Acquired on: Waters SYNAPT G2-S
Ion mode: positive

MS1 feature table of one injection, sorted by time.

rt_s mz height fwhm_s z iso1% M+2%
90 166.9600 3.3e2 43 - - -
90 364.8220 3.2e2 87 - - -
90 381.8188 2.9e2 56 - - -
90 225.9155 2.9e2 84 - - -
90 434.7795 2.7e2 75 - - -
90 202.8944 2.6e2 48 - - -
90 418.8769 2.4e2 43 - - -
90 370.8371 2.4e2 28 - - -
90 217.8924 2.1e2 24 - - -
93 385.8430 1.2e3 107 - - -
93 357.8434 7.6e2 255 - - -
93 407.8239 7.0e2 39 - - -
93 379.8235 7.0e2 179 - - -
93 350.8913 6.7e2 76 - - -
93 408.7940 3.8e2 24 - - -
93 246.8622 3.0e2 28 - - -
93 387.8406 2.8e2 60 - - -
93 394.8223 2.6e2 23 - - -
93 464.7792 2.5e2 35 - - -
93 319.8472 2.2e2 33 - - -
98 208.9454 1.1e3 28 - - -
98 308.8712 1.0e3 36 - - -
98 399.8015 7.6e2 64 - - -
98 552.7499 4.4e2 33 - - -
98 257.8916 4.1e2 56 - - -
98 282.9029 4.0e2 31 - - -
98 269.8799 3.7e2 41 - - -
98 353.8352 2.7e2 56 - - -
98 449.7818 2.3e2 20 - - -
98 188.9014 2.3e2 44 - - -
98 261.8595 1.8e2 41 - - -
101 192.9486 8.1e2 48 - - -
101 257.8846 6.9e2 76 - - -
101 295.8728 6.5e2 59 - - -
101 339.8290 4.8e2 36 - - -
101 365.1086 4.6e2 33 - - -
101 369.8404 4.6e2 44 - - -
101 407.7889 4.4e2 95 - - -
101 345.8547 4.3e2 49 - - -
101 314.8798 4.0e2 151 - - -
101 319.8559 3.9e2 56 - - -
101 308.8624 3.9e2 56 - - -
101 219.8593 3.5e2 48 - - -
101 380.8294 3.4e2 43 - - -
101 291.8533 3.3e2 44 - - -
101 341.8342 3.3e2 59 - - -
101 192.9393 3.1e2 51 - - -
101 198.9397 3.0e2 21 - - -
101 235.1694 2.8e2 52 - - -
101 359.8371 2.5e2 67 - - -
101 453.7907 2.4e2 23 - - -
106 369.8338 1.0e3 146 - - -
106 339.8346 9.1e2 136 - - -
106 363.8625 5.1e2 67 - - -
106 347.8150 4.6e2 76 - - -
106 341.8400 4.3e2 90 - - -
106 336.8645 3.8e2 52 - - -
106 164.9305 3.5e2 124 - - -
106 170.9289 3.0e2 43 - - -
106 296.8384 2.9e2 23 - - -
106 354.8690 2.7e2 195 - - -
106 210.9911 2.7e2 24 - - -
106 229.8940 2.7e2 107 - - -
106 480.7880 2.0e2 56 - - -
110 240.8833 1.6e3 167 - - -
110 347.8528 6.2e2 171 - - -
110 407.8183 6.2e2 67 - - -
110 369.8283 6.0e2 97 - - -
110 257.1472 5.2e2 79 - - -
110 262.9210 4.2e2 80 - - -
110 396.7900 4.0e2 151 - - -
110 399.7943 3.5e2 16 - - -
110 235.8715 3.4e2 80 - - -
110 430.9117 3.4e2 115 - - -
110 363.8220 2.9e2 28 - - -
110 226.8988 2.8e2 84 - - -
110 343.8354 2.6e2 36 - - -
110 505.8057 2.0e2 63 - - -
114 292.8985 1.0e3 112 - - -
114 234.9033 7.2e2 36 - - -
114 262.9244 4.4e2 31 - - -
114 429.2390 3.7e2 143 - - -
114 281.1012 3.7e2 71 - - -
114 232.8895 3.4e2 44 - - -
114 391.8157 2.9e2 36 - - -
114 302.8898 2.9e2 128 - - -
114 376.8557 2.8e2 36 - - -
114 415.8074 2.0e2 36 - - -
114 459.7998 1.9e2 56 - - -
118 367.8334 6.0e2 95 - - -
118 397.7993 4.7e2 43 - - -
118 375.8139 3.9e2 79 - - -
118 370.8362 3.7e2 20 - - -
118 200.9262 3.6e2 128 - - -
118 193.9286 3.4e2 20 - - -
118 236.9078 2.8e2 44 - - -
118 252.9032 2.8e2 112 - - -
118 196.8905 2.7e2 23 - - -
118 330.8399 2.5e2 51 - - -
121 203.0529 3.6e2 133 - - -
121 320.8617 2.7e2 99 - - -
121 444.7696 2.4e2 24 - - -
121 256.8888 1.5e2 31 - - -
126 289.8581 6.0e2 143 - - -
126 282.9046 5.5e2 123 - - -
126 184.8829 4.8e2 20 - - -
126 244.9113 4.2e2 43 - - -
126 269.9071 4.0e2 36 - - -
126 347.8205 3.6e2 131 - - -
126 219.9349 3.1e2 80 - - -
126 281.8648 3.1e2 80 - - -
126 408.8278 3.1e2 97 - - -
126 259.8811 2.9e2 20 - - -
126 552.7561 2.6e2 56 - - -
126 242.9247 2.5e2 92 - - -
129 313.8804 9.8e2 51 - - -
129 439.7933 4.4e2 63 - - -
129 331.8448 4.3e2 112 - - -
129 314.8756 4.2e2 48 - - -
129 419.7780 3.7e2 51 - - -
129 194.9345 3.5e2 23 - - -
129 168.9162 2.5e2 23 - - -
129 318.8646 2.5e2 36 - - -
129 278.8353 2.4e2 52 - - -
129 321.8825 2.1e2 28 - - -
134 179.9170 5.4e2 151 - - -
134 392.8227 4.6e2 71 - - -
134 552.7483 4.0e2 95 - - -
134 447.8109 3.9e2 92 - - -
134 193.9178 2.6e2 23 - - -
134 396.7972 2.4e2 28 - - -
134 479.7480 2.2e2 41 - - -
134 270.9024 2.0e2 28 - - -
134 208.9132 1.9e2 25 - - -
138 318.8543 7.0e2 88 - - -
138 134.9429 6.5e2 84 - - -
138 135.0028 6.5e2 87 - - -
138 217.8924 4.2e2 44 - - -
138 405.8513 4.0e2 44 - - -
138 185.8848 2.9e2 36 - - -
138 228.9320 2.8e2 31 - - -
138 246.8883 2.6e2 28 - - -
138 387.8104 2.6e2 44 - - -
138 362.8178 2.5e2 61 - - -
138 391.8103 2.4e2 28 - - -
138 196.9061 2.2e2 35 - - -
138 250.9127 2.0e2 80 - - -
138 177.1272 2.0e2 56 - - -
138 554.7498 1.9e2 20 - - -
142 258.8865 6.7e2 112 - - -
142 257.1493 4.6e2 20 - - -
142 260.8871 4.5e2 91 - - -
142 280.8700 4.5e2 67 - - -
142 179.9199 4.4e2 56 - - -
142 193.9356 4.2e2 36 - - -
142 161.0965 3.7e2 61 - - -
142 474.7716 3.3e2 140 - - -
142 304.8938 3.1e2 59 - - -
142 251.9003 3.1e2 33 - - -
142 295.8314 2.8e2 67 - - -
142 323.8297 2.8e2 24 - - -
142 152.9224 2.6e2 115 - - -
142 411.7599 2.4e2 108 - - -
142 270.9779 2.4e2 36 - - -
146 217.8600 7.9e2 195 - - -
146 236.9390 6.2e2 28 - - -
146 267.8722 5.9e2 36 - - -
146 365.1049 4.8e2 76 - - -
146 227.8834 4.0e2 80 - - -
146 247.8971 3.2e2 23 - - -
146 289.9260 2.4e2 36 - - -
146 245.8842 2.4e2 15 - - -
146 507.7555 2.1e2 33 - - -
149 290.8630 6.4e2 33 - - -
149 347.8466 4.8e2 36 - - -
149 132.0479 4.5e2 131 - - -
149 202.9298 3.5e2 84 - - -
149 267.8803 3.3e2 41 - - -
149 114.9714 3.0e2 87 - - -
149 335.8283 2.9e2 28 - - -
149 461.7688 2.9e2 28 - - -
149 379.7913 2.8e2 84 - - -
149 367.8033 2.7e2 31 - - -
149 153.9126 2.5e2 71 - - -
149 393.8249 2.1e2 16 - - -
149 229.1399 1.6e2 33 - - -
154 162.9380 5.2e2 76 - - -
154 241.8802 4.7e2 151 - - -
154 308.8737 4.4e2 28 - - -
154 206.9009 4.3e2 28 - - -
154 152.9797 4.2e2 28 - - -
154 268.8779 3.4e2 56 - - -
154 247.8864 3.2e2 36 - - -
154 255.8759 3.1e2 80 - - -
154 325.8710 2.9e2 44 - - -
154 244.9076 2.8e2 20 - - -
154 309.8501 2.6e2 36 - - -
154 431.8513 2.2e2 36 - - -
154 383.8129 1.4e2 40 - - -
157 385.8369 6.9e2 31 - - -
157 116.9311 4.6e2 91 - - -
157 363.8579 4.0e2 31 - - -
157 399.7960 3.8e2 31 - - -
157 286.8850 3.7e2 52 - - -
157 170.9775 3.6e2 28 - - -
157 437.8185 3.2e2 80 - - -
157 192.9380 3.2e2 33 - - -
157 352.8297 2.8e2 49 - - -
157 417.8120 2.7e2 25 - - -
162 296.9049 5.4e2 56 - - -
162 328.8774 5.4e2 84 - - -
162 173.9309 5.0e2 125 - - -
162 385.8052 3.6e2 220 - - -
162 246.8932 3.4e2 28 - - -
162 408.7960 3.2e2 33 - - -
162 397.8358 3.0e2 48 - - -
162 264.8999 2.9e2 156 - - -
162 380.8219 2.9e2 20 - - -
162 404.8082 2.7e2 56 - - -
162 356.8031 1.9e2 52 - - -
162 464.7834 1.5e2 25 - - -
165 135.0039 5.6e2 36 - - -
165 332.9484 3.4e2 140 - - -
165 302.8512 3.0e2 92 - - -
165 248.8841 2.9e2 51 - - -
165 387.8412 2.9e2 76 - - -
165 397.8261 2.7e2 31 - - -
165 453.7856 2.3e2 35 - - -
165 270.8730 2.3e2 28 - - -
165 198.9030 2.1e2 67 - - -
165 524.7515 2.1e2 20 - - -
165 197.9142 1.7e2 44 - - -
170 269.8742 7.0e2 199 - - -
170 330.8471 5.7e2 36 - - -
170 156.0784 5.6e2 25 - - -
170 297.8380 3.2e2 23 - - -
170 223.9077 2.8e2 76 - - -
170 319.8546 2.6e2 40 - - -
170 387.8055 2.5e2 69 - - -
170 266.9152 2.4e2 39 - - -
170 137.0473 2.1e2 39 - - -
170 386.8311 2.1e2 15 - - -
174 150.9148 9.8e2 476 - - -
174 313.8815 9.3e2 104 - - -
174 234.8629 7.5e2 103 - - -
174 199.1805 5.4e2 33 - - -
174 435.7887 3.9e2 15 - - -
174 273.8907 3.5e2 67 - - -
174 447.8062 3.4e2 51 - - -
174 411.7950 3.1e2 36 - - -
174 194.9379 2.7e2 31 - - -
174 457.7671 2.6e2 67 - - -
174 194.9084 2.4e2 120 - - -
174 351.8353 2.3e2 23 - - -
174 315.8780 2.1e2 72 - - -
174 263.8617 1.8e2 59 - - -
174 196.8859 1.7e2 36 - - -
177 367.8291 7.1e2 59 - - -
177 213.8897 4.1e2 51 - - -
177 357.8075 3.4e2 91 - - -
177 311.8325 2.6e2 64 - - -
177 228.9342 2.5e2 28 - - -
177 409.8254 2.4e2 20 - - -
177 185.8825 2.3e2 36 - - -
177 376.8521 1.9e2 20 - - -
177 323.8345 1.8e2 25 - - -
177 291.8682 1.6e2 52 - - -
182 318.8596 4.1e2 48 - - -
182 127.0395 3.5e2 167 - - -
182 170.0963 3.3e2 48 - - -
182 263.8712 3.0e2 64 - - -
182 397.7964 2.7e2 44 - - -
182 251.8703 2.5e2 59 - - -
182 213.9223 1.7e2 51 - - -
182 142.9658 1.6e2 48 - - -
185 345.8532 5.5e2 48 - - -
185 314.8757 3.8e2 25 - - -
185 270.9066 3.7e2 120 - - -
185 251.8663 3.2e2 41 - - -
185 370.8387 3.2e2 115 - - -
185 252.8742 3.1e2 123 - - -
185 135.0444 3.0e2 156 - - -
185 316.8680 2.9e2 48 - - -
185 162.9409 2.5e2 51 - - -
185 386.8458 2.5e2 87 - - -
185 276.9225 2.3e2 48 - - -
185 253.9116 2.3e2 33 - - -
185 234.9471 1.5e2 16 - - -
190 414.2721 4.3e2 31 - - -
190 209.9446 4.1e2 61 - - -
190 363.8656 4.0e2 69 - - -
190 246.8887 3.7e2 51 - - -
190 216.9404 3.6e2 120 - - -
190 428.0363 2.9e2 112 - - -
190 377.8516 2.7e2 59 - - -
190 394.7911 2.7e2 120 - - -
190 166.9339 2.2e2 44 - - -
190 129.9036 1.8e2 36 - - -
193 337.8639 5.9e2 59 - - -
193 178.1224 5.3e2 49 - - -
193 172.8624 4.7e2 148 - - -
193 369.8285 4.6e2 28 - - -
193 341.8344 4.2e2 40 - - -
193 331.8478 4.1e2 59 - - -
193 402.8000 4.0e2 31 - - -
193 269.8796 3.4e2 20 - - -
193 391.8168 3.1e2 67 - - -
193 222.9591 3.0e2 71 - - -
198 228.1206 8.3e2 20 - - -
198 407.8226 7.6e2 28 1 30 -
198 257.8863 6.8e2 92 - - -
198 357.8374 6.3e2 44 - - -
198 332.8491 3.5e2 48 - - -
198 141.0719 3.4e2 28 - - -
198 389.8105 2.8e2 59 - - -
198 187.1263 2.4e2 61 - - -
198 409.7922 1.9e2 20 - - -
202 122.0966 8.6e2 23 - - -
202 334.8224 4.9e2 36 - - -
202 186.9007 3.9e2 84 - - -
202 399.7984 3.8e2 20 - - -
202 196.9133 3.4e2 67 - - -
202 169.9327 2.7e2 95 - - -
202 206.9513 2.2e2 31 - - -
205 290.8546 7.3e2 31 - - -
205 382.8343 3.2e2 48 - - -
205 164.9278 3.1e2 25 - - -
205 430.9134 3.1e2 67 - - -
205 169.9074 3.0e2 79 - - -
205 226.9109 2.8e2 36 - - -
205 112.1127 2.6e2 95 - - -
205 210.9911 2.5e2 20 - - -
205 439.7907 2.4e2 23 - - -
205 405.8465 2.4e2 63 - - -
205 138.9896 2.2e2 44 - - -
205 411.7926 2.1e2 20 - - -
205 447.7695 1.7e2 40 - - -
210 262.8566 5.8e2 28 - - -
210 218.9247 3.9e2 31 - - -
210 367.7992 3.4e2 51 - - -
210 419.7809 3.0e2 77 - - -
210 365.1001 2.8e2 44 - - -
210 325.8401 2.6e2 23 - - -
210 248.8795 2.3e2 84 - - -
210 401.7726 2.0e2 31 - - -
210 468.7563 1.6e2 48 - - -
213 230.8921 9.5e2 33 - - -
213 295.8707 7.4e2 148 - - -
213 301.8471 6.4e2 84 - - -
213 247.8865 5.4e2 28 - - -
213 289.8605 5.3e2 140 - - -
213 153.9130 3.3e2 40 - - -
213 137.9646 2.9e2 51 - - -
213 193.9426 2.8e2 25 - - -
213 119.0915 2.7e2 31 - - -
213 260.8892 2.6e2 48 - - -
213 219.9316 2.4e2 80 - - -
213 296.8390 2.4e2 59 - - -
213 102.9549 2.2e2 36 - - -
218 255.8815 3.7e2 23 - - -
218 219.8593 3.6e2 36 - - -
218 165.9219 3.0e2 20 - - -
218 114.9669 2.6e2 16 - - -
218 281.1023 2.5e2 28 - - -
218 320.8615 2.5e2 108 - - -
218 268.8821 2.4e2 23 - - -
218 501.7635 2.4e2 20 - - -
218 239.9566 1.6e2 25 - - -
221 297.8375 4.3e2 68 - - -
221 297.8741 4.1e2 107 - - -
221 424.7926 3.8e2 67 - - -
221 217.8943 3.7e2 52 - - -
221 417.7793 3.0e2 43 - - -
221 400.8078 2.4e2 40 - - -
221 226.9059 2.4e2 68 - - -
226 157.0831 1.7e3 48 - - -
226 331.8431 4.7e2 20 - - -
226 302.8860 4.0e2 48 - - -
226 407.8151 3.6e2 67 - - -
226 224.1283 3.4e2 123 - - -
226 164.9317 3.2e2 61 - - -
226 259.8824 2.9e2 41 - - -
226 336.8586 2.8e2 44 - - -
226 467.7939 2.8e2 28 - - -
226 332.8439 2.7e2 44 - - -
226 298.8811 1.6e2 33 - - -
226 218.9385 1.6e2 33 - - -
229 262.8597 6.2e2 40 - - -
229 207.9026 5.5e2 108 - - -
229 133.9120 4.2e2 41 - - -
229 156.9626 4.0e2 144 - - -
229 429.7691 2.7e2 49 - - -
229 461.7769 2.5e2 36 - - -
229 305.8664 2.2e2 41 - - -
233 224.9116 8.6e2 255 - - -
233 295.8373 5.1e2 184 - - -
233 318.8554 3.7e2 16 - - -
233 196.9117 3.7e2 132 - - -
233 296.9015 3.5e2 28 - - -
233 409.8210 2.7e2 95 - - -
